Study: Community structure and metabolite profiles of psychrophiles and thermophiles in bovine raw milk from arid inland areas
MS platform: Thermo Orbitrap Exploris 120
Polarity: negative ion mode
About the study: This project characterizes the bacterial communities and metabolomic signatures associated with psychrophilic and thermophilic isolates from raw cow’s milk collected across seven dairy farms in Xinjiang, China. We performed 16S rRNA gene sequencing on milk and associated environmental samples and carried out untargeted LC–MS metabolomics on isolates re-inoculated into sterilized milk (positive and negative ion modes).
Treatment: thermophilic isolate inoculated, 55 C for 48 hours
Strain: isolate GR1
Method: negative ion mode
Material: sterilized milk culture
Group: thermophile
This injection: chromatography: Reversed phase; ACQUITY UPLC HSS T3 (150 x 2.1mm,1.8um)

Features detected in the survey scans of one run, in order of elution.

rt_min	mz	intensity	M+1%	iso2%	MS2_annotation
6.22	469.285	1.5e6	25	-
6.22	160.936	3.3e5	-	-
6.22	116.929	2.4e6	-	-
6.23	134.895	3.0e6	-	-
6.23	295.141	4.4e6	14	6
6.23	249.135	1.9e6	9	8
6.23	895.173	3.2e5	29	-
6.23	614.121	2.4e5	-	-
6.24	597.134	3.5e6	23	3
6.25	513.311	7.7e5	24	-
6.25	809.194	5.0e5	23	-
6.25	449.134	4.3e5	-	-
6.26	709.165	6.7e6	27	4
6.26	781.095	5.2e5	32	-
6.26	809.090	4.7e5	40	11
6.26	699.136	3.3e5	23	28
6.26	465.326	3.2e5	33	-
6.27	134.895	3.0e6	-	-
6.27	959.185	3.3e5	-	-
6.27	116.929	2.5e6	-	-
6.27	557.338	4.0e5	30	-
6.28	293.213	4.2e5	25	-
6.29	297.244	9.1e5	20	-
6.29	661.147	4.2e6	25	5
6.29	116.929	2.7e6	-	-
6.29	666.062	2.0e6	43	12
6.29	100.934	1.8e6	-	-
6.29	144.924	8.5e5	-	-
6.29	678.137	4.2e5	26	-
6.29	873.207	4.1e5	33	-
6.30	448.138	8.3e5	-	-
6.30	601.364	2.4e5	32	-
6.30	873.102	8.4e5	35	12
6.30	763.148	2.9e5	30	33
6.30	605.297	2.4e5	-	-
6.31	773.177	5.8e6	27	5
6.31	845.107	5.2e5	44	9
6.31	603.371	4.2e5	38	11
6.32	632.316	2.6e5	-	-
6.32	447.137	2.7e6	-	-
6.32	401.132	7.8e5	-	-
6.32	937.218	3.0e5	-	-
6.34	920.450	4.1e6	59	46
6.34	725.160	2.9e6	32	6
6.34	930.480	7.2e5	60	22
6.34	742.150	3.2e5	26	-
6.34	365.237	3.7e5	25	-
6.35	937.115	8.2e5	38	15
6.35	909.120	4.9e5	36	-
6.35	827.160	2.5e5	34	36
6.37	535.134	4.5e5	19	-
6.38	789.172	2.1e6	39	-
6.39	551.309	9.5e5	-	-
6.39	973.132	3.2e5	49	-
6.39	327.113	6.0e5	21	-
6.40	297.244	1.0e6	20	-
6.41	647.093	2.3e5	-	-
6.41	853.184	1.8e6	44	-
6.41	511.098	2.5e5	-	-
6.41	581.014	3.5e5	16	70
6.42	599.147	5.5e5	23	-
6.42	223.029	4.7e5	-	-
6.42	471.349	2.5e5	-	-
6.43	937.218	3.6e5	34	-
6.43	423.218	2.0e7	29	5	C26H31O5-
6.43	507.104	6.1e5	42	-
6.43	467.652	5.7e5	-	-
6.43	552.311	4.1e5	-	-
6.43	525.653	3.0e5	-	-
6.43	525.095	2.5e5	-	-
6.44	529.644	1.2e7	14	16
6.44	499.645	3.4e6	14	15
6.44	527.648	3.3e6	11	-
6.44	469.647	1.9e6	16	15
6.44	917.197	1.4e6	-	-
6.44	497.650	8.5e5	10	-
6.44	409.264	4.2e5	21	-
6.44	699.485	2.5e5	64	-
6.44	597.315	2.4e5	-	-
6.44	116.929	2.8e6	-	-
6.45	135.895	5.4e5	-	-
6.46	725.160	1.3e6	-	-
6.46	221.155	6.4e5	21	-
6.46	663.159	5.1e5	31	-
6.46	524.095	4.8e5	-	-
6.46	799.411	2.9e5	52	-
6.46	645.028	7.1e5	22	73
6.46	419.052	2.8e5	-	-
6.46	509.101	2.7e5	27	-
6.46	649.468	2.4e5	-	-
6.47	981.210	8.8e5	-	-
6.47	709.514	2.8e5	-	-
6.48	837.189	5.6e6	29	6
6.48	373.046	2.7e5	33	-
6.49	901.202	6.4e6	32	6
6.49	789.172	1.5e6	-	-
6.49	727.172	6.0e5	26	-
6.49	100.135	3.0e5	-	-
6.50	891.173	2.6e5	32	43
6.51	116.929	2.8e6	-	-
6.51	709.041	4.6e5	22	65
6.52	471.349	1.2e6	34	-
6.52	233.155	2.8e6	17	-
6.52	269.213	3.0e5	-	-
6.52	955.185	2.6e5	34	-
6.53	791.183	3.6e5	25	-
6.53	965.215	5.9e6	35	7
6.53	853.185	1.5e6	-	-
6.53	107.248	2.7e5	-	-
6.54	773.055	2.4e5	25	67
6.54	247.171	9.8e5	19	-
6.54	564.346	5.3e5	-	-
6.54	855.195	3.6e5	19	-
6.55	917.197	1.6e6	48	-
6.56	223.029	4.4e5	-	-
6.57	981.209	1.4e6	45	-
6.57	233.989	7.2e5	16	61
6.57	373.046	4.4e5	30	20
6.57	919.203	2.8e5	30	-
6.57	663.159	2.6e5	28	-
6.58	360.276	3.2e5	22	-
6.58	457.212	9.0e5	27	11
6.58	393.196	8.4e5	24	13
6.58	447.184	7.5e5	28	40
6.58	199.171	7.5e5	12	-
6.58	474.203	6.9e5	32	15
6.58	411.207	2.8e5	27	-
6.59	353.213	3.4e6	25	3
6.59	419.052	3.2e5	33	24
6.60	295.229	2.0e6	21	-
6.60	727.171	3.1e5	23	-
6.61	371.067	8.2e5	33	18
6.62	116.929	2.8e6	-	-
6.62	667.391	3.9e5	46	-
6.63	421.203	6.4e5	-	-	C26H29O5-
6.63	471.349	6.3e5	32	-
6.63	791.184	2.8e5	36	-
6.64	475.290	3.7e5	29	-
6.64	269.249	3.0e5	20	-
6.66	855.196	3.5e5	37	-
6.66	463.311	2.4e5	-	-
6.66	132.901	2.5e5	-	-
6.67	134.895	4.8e6	-	-
6.67	136.892	1.5e6	-	-
6.67	443.247	4.7e5	37	-
6.67	415.232	3.3e5	29	-
6.68	919.209	3.3e5	-	-
6.69	299.260	1.1e6	19	-
6.69	469.333	5.3e5	39	-
6.69	983.221	2.6e5	32	-
6.69	134.895	4.5e6	-	-
6.70	561.325	1.8e6	42	10
6.70	471.385	4.5e5	-	-
6.71	681.406	5.4e5	49	-
6.72	477.363	2.8e6	30	5
6.72	269.213	3.9e5	-	-
6.72	165.041	1.4e7	4	7
6.72	166.041	1.4e6	9	-
6.72	149.010	1.2e6	-	-
6.72	433.104	8.4e5	35	22
6.72	387.098	8.4e5	34	23
6.72	477.306	4.7e5	36	-
6.72	423.075	4.2e5	27	55
6.72	521.386	3.0e5	37	-
6.73	465.305	3.4e6	31	4
6.73	647.433	5.4e5	45	-
6.73	822.581	3.0e5	-	-
6.73	475.347	3.2e5	-	-
6.74	116.929	9.9e6	-	-
6.74	835.544	4.8e5	49	31
6.74	483.311	3.1e5	34	-
6.74	604.426	2.7e5	-	-
6.75	403.307	1.9e6	29	-
6.75	619.423	1.3e6	44	-
6.75	501.360	6.1e5	35	-
6.75	393.279	3.5e5	-	-
6.75	830.594	1.1e6	-	-	C44H84NO8P [M+HCOO]-
6.75	730.542	3.4e5	-	-
6.75	472.242	2.4e5	-	-
6.76	857.677	1.7e6	-	-	SM 42:2;O2, C47H93N2O6P [M+HCOO]-
6.76	680.443	7.2e5	40	-
6.76	425.198	6.2e5	31	-
6.76	859.686	4.8e5	-	-
6.76	201.041	4.0e5	-	-
6.76	331.268	2.3e5	-	-
6.76	205.160	5.2e5	-	-
6.77	479.321	2.2e6	29	-
6.77	806.587	3.9e5	-	-
6.77	507.293	2.5e5	-	-
6.78	606.443	1.1e6	41	-
6.78	831.662	7.6e5	-	-
6.78	834.617	5.5e5	-	-
6.78	588.432	3.6e5	-	-
6.78	859.628	2.8e5	84	-
6.78	511.347	7.6e5	37	-
6.78	371.224	7.3e5	23	-	C23H31O4-
6.78	547.330	6.9e5	30	-	C32H43N4O4-
6.78	325.218	2.7e5	-	-
6.78	589.344	2.7e5	-	-
6.79	832.610	3.4e6	-	-	C45H87NO10P-
6.79	250.145	2.2e6	15	-
6.79	295.229	1.0e6	18	-	C18H31O3-
6.79	593.337	5.9e5	32	-
6.79	831.598	5.6e5	-	-
6.79	467.321	4.5e5	35	-
6.79	576.432	6.2e6	33	8
6.79	551.343	1.2e6	42	-
6.79	370.161	9.7e5	-	-
6.79	592.370	8.1e5	48	-
6.79	742.547	6.1e5	44	-
6.79	445.222	6.0e5	34	-
6.79	700.611	2.9e5	-	-
6.79	462.233	2.7e5	-	-
6.80	311.203	1.3e6	23	-	C21H27O2-
6.80	714.510	6.5e5	-	-	PE 34:2, C39H74NO8P [M-H]-
6.80	439.216	2.6e5	-	-
6.80	604.427	5.3e5	-	-
6.80	735.527	2.5e5	-	-
6.80	858.625	6.9e5	-	-
6.80	700.532	4.1e5	-	-
6.80	397.370	3.0e5	-	-
6.81	455.251	3.5e6	29	-
6.81	491.324	2.4e6	30	-
6.81	804.578	1.5e6	48	-
6.81	858.681	9.7e5	-	-
6.81	802.563	3.2e5	-	-
6.81	766.541	2.7e5	60	-
6.81	833.613	1.7e6	-	-
6.81	730.472	4.4e5	-	-
6.81	698.596	2.9e5	56	-
6.82	583.407	4.9e5	45	-
6.82	409.245	4.2e5	-	-
6.82	716.526	4.2e5	-	-
6.82	648.471	3.5e5	-	-
6.82	826.562	2.9e5	-	-
6.82	754.547	2.6e5	-	-
6.82	715.514	2.5e5	-	-
6.82	695.467	8.4e5	34	-
6.82	694.458	8.0e5	-	-
6.82	618.443	5.5e5	-	-
6.82	515.218	2.6e5	-	-
6.83	297.244	1.3e6	21	-
6.83	546.421	7.5e5	33	-
6.83	832.664	3.6e5	-	-
6.83	549.358	2.8e5	-	-
6.84	347.172	6.2e6	21	6
6.84	469.333	5.3e6	32	6
6.84	565.322	1.2e6	43	-
6.84	301.167	7.0e5	-	-
6.84	323.172	3.8e5	-	-
6.84	515.339	3.3e5	38	-
6.84	652.413	2.8e5	-	-
6.84	801.610	1.0e6	63	20
6.84	337.144	4.2e5	-	-
6.84	586.417	3.9e5	34	-
6.86	590.448	2.1e6	41	8	C32H64NO6S-
6.86	632.317	4.4e5	-	-
6.86	607.295	4.3e5	51	-
6.86	531.428	3.6e5	-	-
6.86	551.310	3.2e6	46	19
6.86	117.929	2.6e6	-	-
6.86	615.326	1.3e6	51	22
6.86	548.400	8.9e5	33	-
6.86	731.476	2.3e5	-	-
6.87	861.552	3.6e5	-	-
6.87	572.437	3.2e5	-	-
6.87	457.250	2.9e5	-	-
6.87	602.448	2.9e6	38	8
6.87	481.336	9.6e5	32	-
6.87	605.297	8.2e5	49	-
6.87	687.256	3.4e5	62	-
6.87	613.392	3.2e5	-	-
6.87	447.219	2.3e5	-	-
6.88	722.473	4.9e5	-	-
6.88	369.338	2.3e5	-	-
6.89	553.358	2.9e5	39	-
6.89	299.202	1.3e6	20	-
6.90	493.337	5.3e6	30	4
6.90	631.478	6.6e5	36	-
6.90	395.190	3.4e5	-	-
6.90	620.458	9.9e5	42	-
6.90	672.470	7.1e5	-	-
6.90	223.029	4.7e5	-	-
6.90	723.982	4.0e5	-	-
6.90	789.646	3.1e5	64	-
6.91	117.929	3.4e6	-	-
6.91	673.483	1.7e6	-	-	PA 34:1, C37H71O8P [M-H]-
6.91	457.370	1.2e6	37	-
6.91	647.468	8.2e5	-	-
6.91	405.305	7.3e5	29	-
6.91	118.927	9.1e5	-	-
6.91	632.457	7.4e5	36	-
6.91	699.501	4.3e5	-	-
6.91	974.726	2.9e5	-	-
6.91	355.322	2.7e5	-	-
6.92	723.478	5.7e5	-	-
6.92	741.547	8.1e5	-	-	PA 39:2, C42H79O8P [M-H]-
6.92	701.512	3.7e5	-	-
6.93	588.432	9.1e6	36	-	C32H62NO6S-
6.93	439.214	1.6e6	25	-	C26H31O6-
6.93	674.485	7.1e5	-	-
6.93	591.469	2.7e5	-	-
6.93	755.559	2.4e5	-	-
6.93	605.322	6.4e5	40	-
6.93	646.475	5.6e5	-	-
6.93	384.357	2.4e5	-	-
6.93	505.394	5.2e7	32	5
6.93	671.468	1.9e6	-	-	PA 34:2, C37H69O8P [M-H]-
6.93	508.393	6.8e5	-	-
6.93	681.453	3.0e5	-	-
6.94	503.379	3.4e6	29	-
6.94	616.463	2.2e6	39	-
6.94	976.738	2.7e5	-	-
6.94	749.534	2.5e5	61	-
6.94	507.354	5.4e5	-	-
6.94	508.354	3.1e5	-	-
6.94	769.577	2.4e5	-	-
6.95	369.160	4.1e6	-	-
6.95	469.333	1.3e6	32	-
6.95	628.463	1.2e6	47	-
6.95	669.453	5.2e5	-	-
6.95	730.972	5.1e5	-	-
6.95	722.975	5.0e5	-	-
6.95	697.484	4.7e5	-	-
6.95	565.322	4.4e5	26	-
6.95	461.098	4.4e5	-	-
6.95	801.609	4.1e5	51	-
6.95	833.522	2.8e5	-	-
6.95	727.530	3.5e5	-	-
6.96	495.352	4.0e6	32	-
6.96	951.515	2.9e5	-	-
6.96	377.299	2.8e5	-	-
6.96	539.356	2.4e5	-	-
6.96	600.432	9.4e5	37	-
6.96	953.746	3.7e5	-	-
6.96	587.510	2.8e5	-	-
6.96	475.344	2.7e5	-	-
6.96	698.632	2.4e5	-	-
6.97	708.475	2.2e6	45	18
6.97	572.437	1.4e6	36	-
6.97	519.373	8.6e5	39	-
6.97	377.248	2.3e5	-	-
6.97	453.303	4.0e5	32	-
6.97	560.437	2.8e5	-	-
6.98	337.188	1.2e6	18	-
6.98	665.469	1.2e6	45	10
6.98	291.182	4.1e5	-	-
6.98	371.156	3.9e5	-	-
6.98	503.398	2.8e5	-	-
6.98	809.611	2.7e5	-	-
6.98	713.445	5.6e5	56	-
6.98	561.305	4.4e5	-	-
6.98	395.390	4.4e5	-	-
6.98	539.379	3.0e5	-	-
6.98	761.536	2.6e5	-	-
6.99	625.416	6.2e6	36	10
6.99	624.432	4.0e5	-	-
6.99	876.508	3.0e5	-	-
6.99	116.923	2.9e5	-	-
6.99	297.048	2.7e5	-	-
6.99	634.474	1.7e6	35	13
6.99	690.501	2.5e5	-	-
7.00	513.221	2.4e5	-	-
7.01	590.448	1.6e7	36	8	C32H64NO6S-
7.01	604.463	8.6e6	40	8
7.01	642.479	1.8e6	44	11
7.01	499.344	5.2e5	43	-
7.01	753.546	5.1e5	-	-
7.01	734.490	3.6e5	-	-
7.01	719.489	4.4e5	-	-
7.01	690.374	4.0e5	49	-
7.02	323.154	1.2e6	20	-
7.02	580.341	6.3e5	29	-
7.02	397.203	3.3e5	-	-
7.03	584.437	4.0e5	32	-
7.04	646.474	4.6e5	-	-
7.04	722.491	3.9e6	54	17
7.04	517.431	4.0e5	44	-
7.04	451.275	9.9e5	29	-
7.05	630.479	3.5e6	-	-
7.05	453.302	1.1e6	29	-
7.05	614.448	7.7e5	41	-
7.05	497.280	2.7e5	-	-
7.06	639.203	3.6e5	52	-
7.06	116.924	3.6e5	-	-
7.06	573.441	2.4e5	-	-
7.06	602.448	4.9e6	32	-
7.06	576.429	6.1e5	26	-
7.06	519.253	4.5e5	-	-
7.06	455.268	4.4e5	-	-
7.07	529.282	6.2e6	35	8
7.07	447.065	6.9e5	33	20
7.07	574.453	8.4e6	35	6
7.07	873.578	3.6e5	62	-
7.07	674.376	2.5e5	-	-
7.08	618.479	2.0e7	40	10
7.08	604.464	5.0e6	36	7
7.08	718.404	6.9e5	39	-
7.08	528.183	3.6e5	-	-
7.08	563.382	2.8e5	-	-
